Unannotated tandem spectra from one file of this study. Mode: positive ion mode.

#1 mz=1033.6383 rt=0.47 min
strong (>30%): 414.2713 415.2548 435.6281 502.3273 503.3026 557.4625 919.8116 927.9226 986.6166 987.5998

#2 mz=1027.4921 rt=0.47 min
strong (>30%): 414.2666 452.5279 458.2988 654.3645 692.7576 722.4545 872.5483 943.5839

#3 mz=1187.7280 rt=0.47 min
strong (>30%): 404.0881 441.2719 479.6614 548.8160 635.3895 811.5074 1030.6400 1031.6296

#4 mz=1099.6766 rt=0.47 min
strong (>30%): 441.2720 485.2965 487.3204 502.3203 529.3233 617.3812 722.4539 723.4420 766.4749 768.9289 916.5666 960.5898 1074.6749 1075.6366

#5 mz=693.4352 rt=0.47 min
strong (>30%): 459.2796 502.3199 503.3035 540.3685 591.3601

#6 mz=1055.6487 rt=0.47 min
strong (>30%): 415.2566 441.2687 442.2759 485.2986 490.1783 529.3251 547.3481 591.3582 651.7485 767.4713 899.5585 942.5904 960.5754 1007.9694

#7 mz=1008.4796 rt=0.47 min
strong (>30%): 441.2701 503.3101 529.3264 573.3552 854.5355 898.5624
medium (5-30%): 502.3204 539.7075

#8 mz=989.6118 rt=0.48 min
strong (>30%): 415.2562 441.2686 503.3103 546.3510 573.3498 634.4017 722.4565 723.4390 767.4749 854.5305 872.5492 899.5485 916.5762 942.5837

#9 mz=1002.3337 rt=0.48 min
strong (>30%): 415.2565 441.2703 485.2970 546.3527 547.3445 573.3442 635.3898 705.4299 723.4374 793.4744 872.5472 898.5694 953.6182 987.6105

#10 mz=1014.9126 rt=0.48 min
strong (>30%): 415.2596 441.2699 485.3041 502.3121 530.3220 590.3770 597.6639 803.8143 811.5023 963.6089 986.6017

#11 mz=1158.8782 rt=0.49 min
strong (>30%): 441.2708 443.2799 458.2971 459.2790 483.2774 485.2975 529.3251 573.3527 872.5449 942.5915 1030.6365

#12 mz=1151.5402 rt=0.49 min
strong (>30%): 415.2563 441.2682 485.2963 504.7776 661.4018 825.1735 946.2916 1092.6881 1123.2996

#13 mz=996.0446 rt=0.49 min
strong (>30%): 441.2722 458.2931 471.1775 529.3280 546.3502 547.3317 590.3713 591.3655 608.3820 766.4827 767.4746 811.5005 873.5275

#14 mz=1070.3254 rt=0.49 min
strong (>30%): 415.2543 441.2728 573.3492 696.4399 767.4813 854.5384 855.5372 898.5602 942.5842 943.5762 986.6095 987.6022 1004.6287 1030.6405

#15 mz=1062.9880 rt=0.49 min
strong (>30%): 414.2721 441.2691 485.2986 529.3239 546.3492 590.3790 591.3658 617.3777 723.4444 854.5347 960.6011 986.6149 987.6044 1030.6467

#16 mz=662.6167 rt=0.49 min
strong (>30%): 415.2561 459.2851 503.3081 608.3831 652.4199
medium (5-30%): 430.2721 441.2668 591.3577

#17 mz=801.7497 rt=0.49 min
strong (>30%): 415.2518 503.3047 589.8167 591.3715 634.3977 635.3888 679.4154 740.4620 767.4728 782.4856

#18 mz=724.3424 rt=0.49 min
strong (>30%): 415.2549 441.2714 459.2843 528.7491 635.3872
medium (5-30%): 416.2582 418.9354 476.3077 503.3098 520.3350 529.3186 564.3539 608.3849 679.4199

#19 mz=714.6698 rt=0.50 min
strong (>30%): 415.2549 459.2809 476.3085 503.3070 518.7923 590.3732 591.3601 635.3905
medium (5-30%): 432.2774 547.3364 564.3593 680.4247

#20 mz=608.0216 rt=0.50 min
strong (>30%): 415.2548 459.2814 591.3628
medium (5-30%): 441.2694 503.3053 520.3403 547.3362 563.7896

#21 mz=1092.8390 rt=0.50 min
strong (>30%): 414.2714 441.2702 503.3070 529.3282 531.3286 544.3447 573.3541 590.3733 661.3936 723.4421 766.4893 855.5179 881.5494 943.5770

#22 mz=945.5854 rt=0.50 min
strong (>30%): 414.2712 439.2552 441.2707 458.2986 459.2830 485.2967 502.3213 503.3120 529.3233 634.4053 679.4169 811.5057 855.5179 898.5663

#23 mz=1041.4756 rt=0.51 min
strong (>30%): 441.2694 485.2954 529.3244 573.3470 590.3755 619.1642 696.4374 722.4554 810.5079 826.5040 854.5473 872.5505 1004.6011 1030.6229

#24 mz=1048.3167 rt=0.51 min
strong (>30%): 415.2552 441.2690 459.2819 485.2982 502.3213 521.3507 578.1874 590.3740 617.3685 766.4807 784.4905 830.8271 855.5343 1030.6404

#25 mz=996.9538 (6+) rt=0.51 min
strong (>30%): 415.2557 441.2712 458.2949 485.3003 573.3589 679.4199 943.5825 1224.7500 1471.8856 1489.9011 1583.8307 1608.3923 2122.9263 2123.5664

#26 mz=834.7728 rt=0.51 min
strong (>30%): 415.2556 416.2587 441.2724 503.3081 541.9723 811.4966

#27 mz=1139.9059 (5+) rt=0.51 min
strong (>30%): 397.2461 413.2617 424.7539 426.3511 503.3156 511.5052 836.6179 1088.7583 1589.3418 3730.1816

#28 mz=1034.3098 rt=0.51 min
strong (>30%): 415.2562 441.2689 458.2959 459.2839 485.2961 502.3285 617.3756 678.4279 767.4718 810.5098 855.5290 899.5574 987.6109 1004.6265

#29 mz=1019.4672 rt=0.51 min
strong (>30%): 414.2685 415.2536 439.2571 441.2718 459.2859 547.3434 811.5154 942.5872 960.5779 986.6128
medium (5-30%): 476.3091 485.2979 696.4376 884.5739

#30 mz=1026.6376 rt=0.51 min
strong (>30%): 414.2711 441.2695 458.2986 485.2994 502.3236 529.3303 590.3717 678.4352 723.4534 793.4883 855.5272 898.5540 916.5790 942.5823

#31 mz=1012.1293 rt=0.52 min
strong (>30%): 415.2545 433.9754 441.2744 485.3048 503.3115 591.3707 847.5311 898.5679

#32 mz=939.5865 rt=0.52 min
strong (>30%): 441.2705 485.2937 503.3124 547.3378 551.0170 573.3542 767.4734 899.5483

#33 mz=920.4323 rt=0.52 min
strong (>30%): 441.2693 459.2779 485.3015 546.3449 564.6114 606.3696 635.3832 641.9270 661.4096 722.4590 740.4655

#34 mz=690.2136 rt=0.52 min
strong (>30%): 503.3094 538.2785

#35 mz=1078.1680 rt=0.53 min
strong (>30%): 415.2538 459.2815 476.3120 547.3402 705.4267 734.5892 854.5266 901.3027 943.5957 1004.6268 1031.6404

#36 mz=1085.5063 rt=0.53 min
strong (>30%): 414.3264 485.2982 503.3113 531.3347 581.5906 613.9724 811.5052 970.6085 987.6154

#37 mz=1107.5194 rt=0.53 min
strong (>30%): 415.2599 529.3182 539.3836 678.4285 704.4141 916.5630 1092.6580 1104.3632

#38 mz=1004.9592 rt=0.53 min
strong (>30%): 705.4294 855.5432

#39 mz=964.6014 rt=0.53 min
strong (>30%): 428.2230 634.3911 792.3582 899.5602

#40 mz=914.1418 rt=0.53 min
strong (>30%): 415.2553 441.2727 469.7107 529.3191 767.4620

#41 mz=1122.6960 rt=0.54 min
strong (>30%): 428.0785 437.2500 460.1534 679.4195 713.6684 770.9254

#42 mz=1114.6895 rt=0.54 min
strong (>30%): 400.7664 561.9760

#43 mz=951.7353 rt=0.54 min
strong (>30%): 407.0419 543.4061 587.0316 677.4670 855.0038

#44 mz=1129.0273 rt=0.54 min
strong (>30%): 458.2945 671.3513 694.4493 722.4361 980.9755 1048.6451

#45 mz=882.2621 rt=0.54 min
strong (>30%): 456.3045 767.4883

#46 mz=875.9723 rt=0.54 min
strong (>30%): 441.2711 680.9968

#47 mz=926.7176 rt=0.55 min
strong (>30%): 405.6345 441.2690 516.7740 540.7126 591.2842 649.5753

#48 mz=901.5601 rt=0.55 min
strong (>30%): 460.8860 488.5734 551.0590

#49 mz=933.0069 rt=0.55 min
strong (>30%): 1044.6454 1186.5083 1523.4293 2179.7646 3029.1494 4354.5557

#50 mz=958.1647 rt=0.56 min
strong (>30%): 408.9913 668.4120 707.3173 785.6472 853.6320

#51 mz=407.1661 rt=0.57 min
strong (>30%): 233.9122 263.1021

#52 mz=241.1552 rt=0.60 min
strong (>30%): 241.1548
weak (<5%): 58.0655 62.9820 84.0807 104.0082 116.9925 174.0140 223.9911

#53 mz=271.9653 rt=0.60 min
strong (>30%): 214.0065
medium (5-30%): 271.9651

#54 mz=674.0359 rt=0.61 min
strong (>30%): 56.9000 109.0689 212.2639 377.2545 387.0807 395.9102 436.7230 470.9507 505.7367 562.0109

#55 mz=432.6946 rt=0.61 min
strong (>30%): 90.9767 158.9641 226.9524 228.9560 280.0923 374.0373 375.0402
medium (5-30%): 104.1070 159.9678 160.9684 221.0181 227.9549 228.0385 296.0256

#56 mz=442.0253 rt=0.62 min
strong (>30%): 374.0371

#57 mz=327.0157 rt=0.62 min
strong (>30%): 191.0405
medium (5-30%): 122.9247
weak (<5%): 106.9505

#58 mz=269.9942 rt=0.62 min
strong (>30%): 134.0189
weak (<5%): 164.9302 202.8866

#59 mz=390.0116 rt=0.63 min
strong (>30%): 390.0112
medium (5-30%): 254.8999
weak (<5%): 63.9299 85.0269 110.1119 206.0561 221.2717 322.8434

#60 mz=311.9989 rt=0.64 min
strong (>30%): 176.0658 184.9379 228.0374 244.0115
medium (5-30%): 86.0965 164.9303 168.9637 176.0087 176.0271 176.0433 252.9255
weak (<5%): 214.0068 244.8705 311.9993

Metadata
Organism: Homo sapiens
Instrument: Thermo Q Exactive Orbitrap
Study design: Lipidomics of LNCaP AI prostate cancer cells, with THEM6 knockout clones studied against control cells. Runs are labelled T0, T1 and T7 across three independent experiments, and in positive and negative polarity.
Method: positive polarity, reversed-phase C18
Material: LNCaP AI cells
Strain: LNCaP AI
Extract: butanol-methanol (1:1)
Run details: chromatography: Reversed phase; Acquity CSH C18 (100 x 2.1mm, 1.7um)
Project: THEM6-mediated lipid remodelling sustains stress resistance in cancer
